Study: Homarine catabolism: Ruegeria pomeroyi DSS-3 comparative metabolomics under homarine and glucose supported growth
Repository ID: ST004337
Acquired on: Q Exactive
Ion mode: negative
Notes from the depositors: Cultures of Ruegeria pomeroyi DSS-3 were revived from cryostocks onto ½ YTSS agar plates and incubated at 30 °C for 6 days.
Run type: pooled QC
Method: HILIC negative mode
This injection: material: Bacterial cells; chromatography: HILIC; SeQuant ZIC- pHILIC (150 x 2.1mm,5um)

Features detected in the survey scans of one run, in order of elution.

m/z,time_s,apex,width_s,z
208.0198,698,7.5e4,8,-
101.0343,698,3.6e4,18,-
284.0089,699,5.0e4,8,-
214.0800,700,8.6e4,34,-
244.0161,700,6.1e4,11,-
377.0433,700,4.4e4,7,-
103.0388,700,3.0e4,9,-
210.0779,701,4.4e4,6,-
100.9448,703,9.6e4,116,-
103.9977,703,4.7e4,15,-
104.0341,703,4.7e4,10,-
143.1067,704,1.0e5,26,-
89.0132,704,5.1e4,7,-
139.0501,704,4.3e4,6,-
355.0484,704,3.1e4,5,-
213.0734,705,9.4e4,24,-
338.0519,705,6.5e4,8,-
359.0445,705,6.3e4,6,-
199.1697,705,5.4e4,31,-
231.0984,705,4.5e4,7,-
86.0235,706,2.2e5,151,-
150.0663,706,1.7e5,33,-
61.0143,706,1.1e5,18,-
215.0737,706,1.1e5,24,-
100.0391,706,6.0e4,22,-
227.3028,706,5.8e4,32,-
90.0085,706,5.4e4,8,-
165.0773,706,5.2e4,6,-
121.0508,707,2.2e5,6,-
122.0348,707,1.7e5,10,-
138.0662,707,1.4e5,19,-
125.0345,707,1.0e5,13,-
61.0167,707,7.5e4,24,-
87.0187,707,5.2e4,24,-
337.0504,708,2.5e5,20,-
478.0995,708,4.9e4,11,-
397.9883,708,1.2e5,20,-
129.0182,708,1.1e5,12,-
96.9835,708,1.0e5,60,-
184.0010,708,9.0e4,22,-
